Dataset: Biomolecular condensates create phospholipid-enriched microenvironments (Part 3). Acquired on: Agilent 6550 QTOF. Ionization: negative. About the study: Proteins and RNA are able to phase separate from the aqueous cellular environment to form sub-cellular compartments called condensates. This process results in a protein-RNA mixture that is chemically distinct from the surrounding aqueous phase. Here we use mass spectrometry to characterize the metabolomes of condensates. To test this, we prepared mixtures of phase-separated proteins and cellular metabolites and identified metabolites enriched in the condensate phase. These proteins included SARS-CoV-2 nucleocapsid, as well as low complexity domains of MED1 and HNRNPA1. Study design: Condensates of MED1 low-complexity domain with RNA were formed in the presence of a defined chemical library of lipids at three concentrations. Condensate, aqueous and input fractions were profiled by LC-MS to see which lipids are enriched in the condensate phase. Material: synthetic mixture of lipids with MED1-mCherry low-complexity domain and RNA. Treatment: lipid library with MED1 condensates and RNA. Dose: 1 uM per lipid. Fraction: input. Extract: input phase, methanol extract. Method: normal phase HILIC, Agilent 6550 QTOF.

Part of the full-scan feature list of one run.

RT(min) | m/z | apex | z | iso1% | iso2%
22.91 | 188.972 | 1.5e4 | - | - | -
22.92 | 453.998 | 3.6e4 | - | - | -
22.92 | 396.919 | 3.5e4 | - | - | -
22.92 | 586.859 | 3.3e4 | - | - | -
22.92 | 137.992 | 1.6e4 | - | - | -
22.92 | 405.902 | 1.5e4 | - | - | -
22.94 | 796.802 | 2.0e4 | - | - | -
22.94 | 500.886 | 1.8e4 | - | - | -
22.94 | 341.002 | 1.7e4 | - | - | -
22.96 | 561.860 | 3.1e4 | - | - | -
22.96 | 378.942 | 1.7e4 | - | - | -
22.96 | 438.928 | 1.6e4 | - | - | -
22.96 | 236.142 | 1.5e4 | - | - | -
22.96 | 306.961 | 1.5e4 | - | - | -
22.96 | 604.860 | 1.4e4 | - | - | -
22.97 | 442.871 | 3.3e4 | - | - | -
22.97 | 590.852 | 3.2e4 | - | - | -
22.97 | 648.822 | 2.4e4 | - | - | -
22.97 | 353.910 | 1.5e4 | - | - | -
22.99 | 198.955 | 3.5e4 | - | - | -
22.99 | 545.847 | 2.3e4 | - | - | -
22.99 | 187.974 | 2.0e4 | - | - | -
22.99 | 690.833 | 1.9e4 | - | - | -
22.99 | 312.902 | 1.7e4 | - | - | -
22.99 | 253.144 | 1.7e4 | - | - | -
22.99 | 419.174 | 1.6e4 | - | - | -
22.99 | 560.863 | 1.5e4 | - | - | -
23.01 | 273.937 | 3.5e4 | - | - | -
23.01 | 407.940 | 2.0e4 | - | - | -
23.01 | 605.860 | 1.7e4 | - | - | -
23.02 | 362.895 | 3.9e4 | - | - | -
23.02 | 602.868 | 2.7e4 | - | - | -
23.02 | 226.987 | 1.6e4 | - | - | -
23.02 | 576.872 | 1.4e4 | - | - | -
23.04 | 234.923 | 3.7e4 | - | - | -
23.04 | 363.933 | 2.6e4 | - | - | -
23.04 | 693.827 | 2.5e4 | 1 | 67 | -
23.04 | 247.940 | 2.1e4 | - | - | -
23.04 | 303.189 | 2.1e4 | - | - | -
23.04 | 275.165 | 1.7e4 | - | - | -
23.06 | 378.913 | 3.0e4 | - | - | -
23.06 | 315.948 | 2.8e4 | - | - | -
23.06 | 455.889 | 1.7e4 | - | - | -
23.07 | 301.932 | 3.7e4 | - | - | -
23.07 | 601.871 | 2.2e4 | - | - | -
23.07 | 406.902 | 2.2e4 | - | - | -
23.07 | 488.052 | 2.1e4 | - | - | -
23.09 | 361.898 | 1.9e4 | - | - | -
23.09 | 376.909 | 1.7e4 | - | - | -
23.11 | 795.804 | 2.1e4 | - | - | -
23.12 | 424.912 | 2.6e4 | - | - | -
23.12 | 419.174 | 1.7e4 | - | - | -
23.12 | 346.935 | 1.6e4 | - | - | -
23.14 | 486.053 | 2.1e4 | - | - | -
23.14 | 381.977 | 1.9e4 | - | - | -
23.16 | 320.118 | 3.4e4 | - | - | -
23.16 | 303.928 | 2.3e4 | - | - | -
23.17 | 285.987 | 3.1e4 | - | - | -
23.17 | 327.081 | 1.7e4 | - | - | -
23.22 | 212.971 | 3.9e4 | - | - | -
23.22 | 423.916 | 1.8e4 | - | - | -
23.22 | 330.959 | 1.7e4 | - | - | -
23.27 | 330.919 | 2.3e4 | - | - | -
23.35 | 313.055 | 2.2e4 | - | - | -
23.49 | 303.190 | 2.7e4 | - | - | -
23.59 | 303.194 | 2.8e4 | - | - | -
23.60 | 261.109 | 2.9e4 | - | - | -
23.72 | 303.185 | 2.7e4 | - | - | -
24.02 | 145.039 | 2.7e4 | - | - | -
24.11 | 387.024 | 1.7e4 | - | - | -
24.20 | 226.988 | 1.6e4 | - | - | -
24.43 | 367.212 | 1.5e4 | - | - | -
24.55 | 244.984 | 1.7e4 | - | - | -
24.56 | 123.012 | 1.6e4 | - | - | -
24.58 | 262.068 | 2.7e4 | - | - | -
24.58 | 315.947 | 1.6e4 | - | - | -
24.61 | 137.992 | 2.0e4 | - | - | -
24.74 | 294.091 | 2.5e4 | - | - | -
24.84 | 373.009 | 1.6e4 | - | - | -
25.16 | 152.007 | 1.9e4 | - | - | -
25.19 | 120.977 | 1.3e4 | - | - | -
25.26 | 256.978 | 1.1e4 | - | - | -
25.27 | 335.047 | 2.8e4 | - | - | -
25.29 | 167.019 | 1.6e4 | - | - | -
25.31 | 270.994 | 1.2e4 | - | - | -
25.36 | 349.062 | 2.0e4 | - | - | -
25.41 | 164.984 | 3.6e4 | - | - | -
25.45 | 357.028 | 1.3e4 | - | - | -
25.49 | 88.988 | 7.3e3 | - | - | -
25.52 | 61.017 | 1.5e4 | - | - | -
25.52 | 178.003 | 1.5e4 | - | - | -
25.52 | 193.015 | 1.3e4 | - | - | -
25.52 | 641.153 | 1.2e4 | - | - | -
25.54 | 179.000 | 3.5e4 | - | - | -
25.54 | 663.134 | 8.7e3 | - | - | -
25.54 | 143.021 | 5.6e3 | - | - | -
25.55 | 182.965 | 8.4e3 | - | - | -
25.55 | 254.995 | 7.1e3 | - | - | -
25.55 | 263.165 | 5.6e3 | - | - | -
25.57 | 142.020 | 2.3e4 | - | - | -
25.57 | 163.988 | 2.0e4 | - | - | -
25.57 | 370.991 | 4.6e3 | - | - | -
25.59 | 627.137 | 9.0e3 | - | - | -
25.59 | 209.992 | 6.4e3 | - | - | -
25.59 | 328.084 | 5.7e3 | - | - | -
25.59 | 283.009 | 3.9e3 | - | - | -
25.60 | 325.195 | 6.0e3 | - | - | -
25.60 | 419.107 | 4.2e3 | - | - | -
25.62 | 210.989 | 8.4e3 | - | - | -
25.62 | 224.007 | 7.5e3 | - | - | -
25.62 | 166.983 | 6.5e3 | - | - | -
25.62 | 298.008 | 6.2e3 | - | - | -
25.62 | 165.985 | 4.8e3 | - | - | -
25.64 | 208.992 | 2.3e4 | - | - | -
25.64 | 207.995 | 1.6e4 | - | - | -
25.64 | 340.011 | 1.3e4 | - | - | -
25.64 | 353.033 | 1.1e4 | - | - | -
25.64 | 225.003 | 7.8e3 | - | - | -
25.64 | 449.166 | 7.1e3 | - | - | -
25.64 | 312.021 | 6.9e3 | - | - | -
25.64 | 325.986 | 6.3e3 | - | - | -
25.64 | 102.064 | 4.2e3 | - | - | -
25.64 | 299.004 | 3.8e3 | - | - | -
25.65 | 296.009 | 2.5e4 | - | - | -
25.65 | 223.009 | 2.2e4 | - | - | -
25.65 | 295.011 | 1.5e4 | - | - | -
25.65 | 268.013 | 8.8e3 | - | - | -
25.65 | 336.021 | 4.0e3 | - | - | -
25.67 | 354.031 | 1.7e4 | - | - | -
25.67 | 251.007 | 1.0e4 | - | - | -
25.67 | 207.000 | 6.5e3 | - | - | -
25.67 | 253.999 | 5.9e3 | - | - | -
25.67 | 293.013 | 5.5e3 | - | - | -
25.67 | 278.996 | 5.2e3 | - | - | -
25.67 | 323.004 | 4.5e3 | - | - | -
25.69 | 267.014 | 3.8e4 | - | - | -
25.69 | 297.006 | 2.4e4 | - | - | -
25.69 | 252.003 | 2.2e4 | - | - | -
25.69 | 222.011 | 1.8e4 | - | - | -
25.69 | 355.027 | 1.3e4 | - | - | -
25.69 | 215.042 | 7.3e3 | - | - | -
25.69 | 308.036 | 6.5e3 | - | - | -
25.69 | 463.181 | 5.5e3 | - | - | -
25.69 | 294.016 | 4.9e3 | - | - | -
25.69 | 701.091 | 4.3e3 | - | - | -
25.70 | 266.017 | 3.4e4 | - | - | -
25.70 | 309.027 | 2.2e4 | - | - | -
25.70 | 172.030 | 8.2e3 | - | - | -
25.70 | 127.002 | 7.0e3 | - | - | -
25.70 | 352.034 | 5.6e3 | - | - | -
25.70 | 206.050 | 3.9e3 | - | - | -
25.70 | 606.158 | 3.7e3 | - | - | -
25.72 | 619.170 | 1.3e4 | 1 | 28 | -
25.72 | 269.008 | 7.8e3 | - | - | -
25.72 | 277.999 | 6.1e3 | - | - | -
25.72 | 633.186 | 4.9e3 | - | - | -
25.72 | 205.029 | 4.6e3 | - | - | -
25.72 | 243.990 | 4.1e3 | - | - | -
25.72 | 321.008 | 4.1e3 | - | - | -
25.74 | 679.108 | 6.8e3 | - | - | -
25.74 | 279.036 | 4.4e3 | - | - | -
25.75 | 665.093 | 5.3e3 | - | - | -
25.75 | 202.038 | 4.1e3 | - | - | -
25.77 | 42.002 | 1.8e4 | - | - | -
25.77 | 235.041 | 1.3e4 | - | - | -
25.77 | 365.035 | 9.8e3 | - | - | -
25.77 | 177.055 | 4.8e3 | - | - | -
25.77 | 981.018 | 4.7e3 | - | - | -
25.77 | 196.986 | 3.5e3 | - | - | -
25.79 | 173.027 | 1.8e4 | - | - | -
25.79 | 163.040 | 1.4e4 | - | - | -
25.79 | 485.200 | 5.4e3 | - | - | -
25.80 | 191.035 | 1.4e4 | - | - | -
25.80 | 695.082 | 8.4e3 | - | - | -
25.80 | 671.141 | 5.7e3 | - | - | -
25.80 | 253.104 | 5.3e3 | - | - | -
25.80 | 106.023 | 3.4e3 | - | - | -
25.80 | 144.033 | 3.1e3 | - | - | -
25.82 | 103.023 | 2.2e4 | - | - | -
25.82 | 164.041 | 1.7e4 | - | - | -
25.82 | 277.048 | 9.6e3 | - | - | -
25.82 | 398.202 | 8.9e3 | - | - | -
25.82 | 681.067 | 7.4e3 | - | - | -
25.82 | 280.198 | 3.8e3 | - | - | -
25.84 | 408.992 | 6.2e3 | - | - | -
25.84 | 440.992 | 5.4e3 | - | - | -
25.84 | 214.049 | 5.1e3 | - | - | -
25.84 | 257.103 | 4.4e3 | - | - | -
25.84 | 332.036 | 3.5e3 | - | - | -
25.84 | 201.112 | 3.4e3 | - | - | -
25.85 | 265.180 | 1.6e4 | - | - | -
25.85 | 436.979 | 1.5e4 | 1 | 30 | 32
25.85 | 655.420 | 1.5e4 | 1 | 40 | -
25.85 | 167.071 | 1.4e4 | - | - | -
25.85 | 297.170 | 1.2e4 | - | - | -
25.85 | 235.096 | 1.2e4 | - | - | -
25.85 | 155.071 | 1.2e4 | - | - | -
25.85 | 367.176 | 1.2e4 | - | - | -
25.85 | 213.113 | 9.6e3 | - | - | -
25.85 | 203.034 | 9.1e3 | - | - | -
